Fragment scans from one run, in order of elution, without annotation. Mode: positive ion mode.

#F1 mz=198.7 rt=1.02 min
# mass	rel. int.
120.8	79
124.5	52
134.7	83
138.7	48
138.7	86
138.8	53
150.7	48
152.5	55
152.7	51
156.7	73
158.8	50
169.7	55
174.7	100
177.7	47

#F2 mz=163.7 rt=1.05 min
# mass	rel. int.
88.8	62
97.8	58
104.7	77
106.8	52
115.8	58
118.2	47
119.9	51
122.8	53
124.8	61
133.8	100
142.8	99
143.3	66
143.3	62
163.7	76

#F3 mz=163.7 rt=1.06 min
# mass	rel. int.
115.8	62
116.8	22
117.8	25
118.8	27
120.8	25
126.8	20
127.8	23
131.0	34
133.8	100
137.8	30
142.8	34
144.4	15
147.8	30
163.7	26

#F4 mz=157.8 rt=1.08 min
# mass	rel. int.
68.2	29
97.8	36
106.8	38
114.9	29
115.8	28
116.8	54
125.8	36
132.9	29
133.8	100
134.3	30
134.7	65
142.8	34
143.3	35
152.7	35

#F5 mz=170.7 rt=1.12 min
# mass	rel. int.
106.8	32
116.8	67
124.8	27
129.7	29
133.8	86
134.3	33
134.7	55
134.8	26
143.3	28
143.8	25
152.7	100
154.8	24
170.7	28
170.8	26

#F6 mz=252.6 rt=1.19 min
# mass	rel. int.
56.8	32
58.4	30
83.2	24
120.9	32
146.8	29
198.6	70
200.6	27
202.6	25
216.6	61
219.6	29
221.6	28
224.4	26
234.6	100
252.6	74

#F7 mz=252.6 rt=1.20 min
# mass	rel. int.
105.5	13
128.5	14
140.7	12
140.8	11
141.8	12
192.8	11
198.6	43
216.6	29
218.6	11
234.6	100
235.6	29
237.6	13
252.4	11
252.6	19

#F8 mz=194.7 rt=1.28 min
# mass	rel. int.
104.9	40
105.4	58
124.8	28
125.5	12
135.7	52
140.8	39
146.8	37
148.1	12
152.7	100
156.7	44
158.7	47
170.7	42
174.7	43
194.7	41

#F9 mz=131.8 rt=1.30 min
# mass	rel. int.
81.2	82
116.8	47
117.8	67
124.8	100

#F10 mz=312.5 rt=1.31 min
# mass	rel. int.
181.8	41
201.3	38
206.6	50
219.6	47
225.6	38
227.6	40
235.1	39
256.5	46
258.5	60
259.5	37
261.0	45
291.0	41
294.5	100
310.5	51

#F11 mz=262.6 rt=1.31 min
# mass	rel. int.
116.8	25
124.8	28
134.7	34
153.9	35
182.6	28
183.7	32
194.6	26
200.6	35
208.6	49
216.6	47
223.1	34
234.6	100
236.6	27
262.6	32

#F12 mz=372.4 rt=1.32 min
# mass	rel. int.
105.8	21
164.7	25
213.6	25
238.6	28
243.0	22
252.0	32
282.5	28
292.6	21
293.5	28
318.4	49
330.7	25
354.4	100
356.4	22
356.4	22

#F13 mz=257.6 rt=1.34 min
# mass	rel. int.
98.7	51
101.8	45
134.7	44
142.8	43
169.7	54
171.7	49
198.6	70
209.6	51
212.6	57
216.6	100
224.1	50
232.6	37
234.6	51
252.6	40

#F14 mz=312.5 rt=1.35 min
# mass	rel. int.
135.9	32
149.9	30
173.6	37
199.8	28
212.6	40
233.6	40
248.7	29
256.5	40
258.5	30
265.0	28
276.5	29
294.5	100
295.5	36
312.5	30

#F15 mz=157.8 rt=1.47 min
# mass	rel. int.
69.2	24
70.7	30
88.8	72
97.8	44
106.8	32
107.3	30
108.3	31
115.8	55
124.8	27
128.8	28
133.8	100
134.7	53
142.8	51
152.7	63

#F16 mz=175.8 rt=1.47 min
# mass	rel. int.
72.9	29
122.8	49
127.8	36
133.8	31
134.3	41
138.8	32
140.8	37
141.8	32
146.1	31
156.7	100
157.7	50
158.7	49
170.7	37
175.7	52

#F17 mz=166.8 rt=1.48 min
# mass	rel. int.
85.2	5
88.8	46
102.9	58
108.9	43
111.1	40
115.8	51
120.8	39
133.8	26
134.3	60
134.8	39
135.4	13
142.8	100
150.7	49
164.7	61

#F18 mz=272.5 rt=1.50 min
# mass	rel. int.
72.8	37
140.7	34
166.8	38
172.8	37
174.7	36
194.7	38
198.6	56
212.6	43
222.6	42
228.6	35
231.6	48
234.6	37
260.5	100
270.9	37

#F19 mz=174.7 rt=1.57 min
# mass	rel. int.
45.1	33
74.6	36
106.8	35
116.8	32
122.8	51
124.8	32
133.8	41
133.8	41
138.8	100
146.9	33
152.7	33
156.7	85
158.7	62
174.7	82

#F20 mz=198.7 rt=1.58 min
# mass	rel. int.
116.0	16
117.2	16
120.8	16
120.8	17
122.8	19
123.0	17
138.7	19
156.7	51
158.7	16
168.7	19
174.7	100
174.7	16
175.7	21
194.7	17

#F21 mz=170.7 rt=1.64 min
# mass	rel. int.
49.7	34
77.3	41
116.8	63
121.3	35
124.8	39
129.9	37
131.8	41
133.8	46
134.7	100
138.2	46
142.3	37
142.8	44
152.7	88
170.7	70

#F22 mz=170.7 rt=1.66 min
# mass	rel. int.
90.8	27
115.4	31
116.8	39
116.8	30
129.3	25
133.8	36
134.7	100
134.8	28
136.7	30
138.8	26
142.8	58
152.7	47
154.3	31
170.7	43

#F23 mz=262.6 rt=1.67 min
# mass	rel. int.
88.8	49
133.6	52
151.0	42
155.7	43
183.7	51
196.6	41
198.6	44
200.7	39
212.6	42
216.6	100
218.6	42
223.6	52
234.6	81
253.6	48

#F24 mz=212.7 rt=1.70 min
# mass	rel. int.
95.0	52
104.8	49
106.8	56
111.9	47
118.8	53
124.8	59
133.8	94
138.8	67
142.8	53
154.7	52
156.7	73
168.7	50
170.7	50
172.7	100

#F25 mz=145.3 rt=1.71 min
# mass	rel. int.
48.1	22
97.8	23
98.3	28
106.8	28
115.8	60
116.8	24
121.6	20
124.8	53
124.9	20
133.8	59
134.3	34
134.7	31
135.8	32
142.8	100

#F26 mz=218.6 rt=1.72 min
# mass	rel. int.
63.9	34
116.8	76
118.8	47
134.7	45
134.8	40
149.7	55
152.7	100
169.7	40
171.7	56
174.7	54
176.7	49
178.7	36
194.7	57
198.7	38

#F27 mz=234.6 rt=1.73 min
# mass	rel. int.
123.0	34
130.9	37
141.7	28
146.7	30
152.7	44
174.7	28
180.7	37
186.6	28
198.6	40
199.6	30
212.6	32
213.6	32
216.6	32
234.6	100

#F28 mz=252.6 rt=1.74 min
# mass	rel. int.
122.7	22
138.8	19
164.3	20
196.7	20
198.6	35
213.6	19
215.8	21
216.6	100
217.6	26
230.6	26
233.6	20
234.6	72
239.6	20
252.6	47

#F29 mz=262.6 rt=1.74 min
# mass	rel. int.
143.3	28
176.7	30
198.6	100
212.6	28
216.6	33
218.6	36
218.6	37
231.6	31
234.6	80
238.6	30
244.6	30
252.5	32
252.6	51
262.6	30

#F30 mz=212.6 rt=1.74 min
# mass	rel. int.
97.8	53
106.8	57
108.3	35
124.8	45
125.3	45
125.8	66
133.7	37
133.8	100
136.7	43
142.8	35
158.7	36
158.9	37
172.7	37
174.7	41

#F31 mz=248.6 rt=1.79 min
# mass	rel. int.
107.8	46
111.8	22
112.8	30
113.4	24
128.7	47
130.8	49
158.7	46
160.8	29
194.6	34
212.6	18
228.8	61
230.6	37
232.5	28
248.6	100

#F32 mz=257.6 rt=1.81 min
# mass	rel. int.
55.0	36
56.2	40
161.8	35
182.7	43
198.6	48
198.7	34
199.6	42
203.6	42
206.6	45
231.1	42
234.6	100
238.6	43
254.6	37
255.6	79

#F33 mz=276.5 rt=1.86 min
# mass	rel. int.
136.7	52
152.7	41
158.9	56
162.7	39
168.8	48
196.6	38
198.6	38
200.6	41
212.6	84
214.6	51
234.6	100
236.6	39
240.6	48
253.1	39

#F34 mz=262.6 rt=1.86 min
# mass	rel. int.
62.7	36
115.8	46
116.8	38
138.8	34
142.8	37
174.7	38
175.7	33
194.8	34
206.6	41
214.6	46
234.6	100
235.6	38
236.6	65
248.6	37

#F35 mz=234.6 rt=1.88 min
# mass	rel. int.
125.8	44
133.8	37
137.9	36
159.7	39
166.9	37
174.7	42
191.7	44
198.6	100
199.6	42
208.6	40
212.6	43
214.6	87
230.6	41
234.6	72

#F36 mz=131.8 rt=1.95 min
# mass	rel. int.
62.4	40
85.2	96
90.0	70
106.8	96
115.8	74
116.8	52
117.8	82
124.8	100
125.4	10

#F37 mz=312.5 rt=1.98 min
# mass	rel. int.
90.0	31
104.9	31
134.7	37
134.8	37
148.3	30
190.7	39
191.7	30
225.1	34
243.6	36
258.5	31
271.5	31
276.5	44
294.5	100
312.5	56

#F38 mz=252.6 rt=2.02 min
# mass	rel. int.
132.5	27
156.7	26
165.7	29
173.4	23
180.7	24
182.7	27
198.6	28
208.6	39
216.6	60
218.6	25
234.6	100
236.6	65
238.6	24
252.6	54

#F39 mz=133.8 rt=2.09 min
# mass	rel. int.
65.9	34
94.6	41
106.8	46
112.5	44
115.8	52
116.8	26
124.8	47
125.3	40
133.8	100

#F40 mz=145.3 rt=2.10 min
# mass	rel. int.
63.6	25
97.8	36
106.8	35
106.9	25
107.8	29
109.9	31
115.8	51
116.8	30
121.8	29
133.8	51
134.3	61
134.7	30
134.8	28
142.8	100

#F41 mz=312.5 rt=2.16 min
# mass	rel. int.
68.2	32
99.8	32
166.8	34
183.7	41
190.7	43
214.6	34
229.6	39
248.6	41
258.5	38
261.5	36
277.5	60
294.5	100
296.5	54
312.5	57

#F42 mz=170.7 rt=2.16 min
# mass	rel. int.
88.8	27
106.8	26
115.8	37
116.8	67
118.7	28
124.8	28
129.8	26
134.7	100
142.8	29
143.3	26
146.2	28
152.7	34
163.7	33
170.7	66

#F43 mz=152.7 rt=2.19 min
# mass	rel. int.
67.9	35
76.5	31
90.9	46
92.8	33
116.8	15
134.7	100
135.7	33
136.3	34
136.8	35
152.7	69

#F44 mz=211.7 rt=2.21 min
# mass	rel. int.
97.8	31
106.8	37
115.8	31
116.3	31
122.6	33
124.8	38
127.3	30
133.8	100
136.7	30
141.9	35
142.8	35
143.3	33
164.7	32
200.7	32

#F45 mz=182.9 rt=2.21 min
# mass	rel. int.
104.8	47
106.8	58
110.9	42
113.8	47
115.8	59
124.8	100
133.8	100
136.8	52
138.8	46
142.8	98
143.3	50
169.6	45
170.7	46
174.7	67

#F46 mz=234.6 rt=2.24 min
# mass	rel. int.
104.8	50
116.8	44
142.8	44
148.2	67
152.7	50
160.7	45
178.2	50
185.7	42
186.7	83
198.6	68
201.6	79
203.6	54
208.6	45
234.6	100

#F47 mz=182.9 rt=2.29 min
# mass	rel. int.
64.7	47
88.8	51
98.8	44
112.8	60
116.8	51
120.8	49
133.8	100
134.7	57
134.8	55
142.8	54
143.8	60
156.7	66
170.7	44
174.7	47

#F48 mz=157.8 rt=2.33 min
# mass	rel. int.
72.7	30
95.3	35
97.8	100
106.8	29
109.8	28
115.8	63
116.8	67
122.8	29
124.6	30
124.8	62
133.8	79
134.7	60
134.8	52
142.8	62

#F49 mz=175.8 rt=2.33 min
# mass	rel. int.
49.2	15
65.9	15
120.8	25
125.3	20
131.8	15
138.6	24
138.7	43
140.8	43
143.8	15
153.7	15
156.3	22
156.7	100
157.8	16
172.2	17

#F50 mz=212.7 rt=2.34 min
# mass	rel. int.
61.2	30
106.8	28
115.8	100
120.8	27
124.8	87
133.8	92
134.8	29
138.4	28
142.8	83
152.3	28
155.7	26
174.7	47
199.6	30
200.7	34

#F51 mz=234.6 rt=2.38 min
# mass	rel. int.
62.1	50
93.6	57
138.8	56
159.8	52
168.7	54
181.7	44
183.7	53
194.7	42
195.8	60
198.6	100
199.7	56
200.6	45
216.6	71
232.6	43

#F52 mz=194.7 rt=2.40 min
# mass	rel. int.
119.9	31
127.8	34
133.8	41
134.7	30
138.8	40
152.7	87
154.7	40
156.7	46
158.7	33
161.8	33
170.7	41
174.7	100
176.7	33
178.7	32

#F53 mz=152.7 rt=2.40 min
# mass	rel. int.
48.0	4
53.2	10
94.9	54
98.4	37
100.8	34
102.9	31
116.8	100
117.8	29
118.7	25
133.8	43
134.7	50
135.8	37
146.1	4
152.7	70

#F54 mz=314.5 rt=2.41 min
# mass	rel. int.
109.9	42
149.8	57
160.9	41
179.2	42
180.8	44
234.6	43
244.1	62
258.5	45
264.0	51
271.0	48
292.6	48
294.5	47
296.5	100
312.5	56

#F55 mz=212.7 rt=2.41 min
# mass	rel. int.
88.8	41
106.8	43
115.8	100
120.8	36
124.8	68
133.8	99
134.3	42
135.7	43
138.9	38
143.3	85
155.7	38
162.7	50
176.7	41
212.6	71

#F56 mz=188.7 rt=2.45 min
# mass	rel. int.
100.1	41
110.7	34
122.8	52
124.8	42
127.8	52
130.9	67
134.7	100
135.8	39
145.2	57
158.7	33
170.7	31
174.7	46
176.7	38
180.6	48

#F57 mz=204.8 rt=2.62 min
# mass	rel. int.
53.7	23
61.0	9
128.8	36
154.8	16
156.7	20
156.7	28
174.7	100
178.7	22
182.7	15
195.8	23
198.2	21

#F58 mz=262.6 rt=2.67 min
# mass	rel. int.
133.8	50
136.9	45
185.1	34
193.1	44
198.6	100
200.6	34
202.6	37
216.6	71
224.6	35
234.6	60
236.6	34
239.6	43
244.6	76
248.6	39

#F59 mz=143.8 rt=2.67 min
# mass	rel. int.
115.8	85
124.8	50
133.8	100
134.3	31
135.7	34
138.7	23

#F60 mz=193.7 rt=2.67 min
# mass	rel. int.
64.3	34
97.8	42
126.3	59
134.7	72
138.7	34
140.8	36
153.7	34
153.8	34
156.7	37
170.7	31
172.7	100
174.7	36
176.7	35
182.7	37

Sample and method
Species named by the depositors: Bryozoans and Tunicates
Acquired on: maXis
Study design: Benthic interaction samples (mostly bryozoans and tunicates) were collected from ARMS plates in Moorea.
Preparation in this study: Extracted with ethyl acetate and methanol; UPLC-MS/MS on a Bruker maXis qTOF.
Setting: ARMS plates, Moorea, Pacific Ocean
Extract: ethyl acetate and methanol
Method: UPLC-MS/MS qTOF maXis
Study: Moorea Interactions 2014 UPLC-MS/MS qTOF Maxis
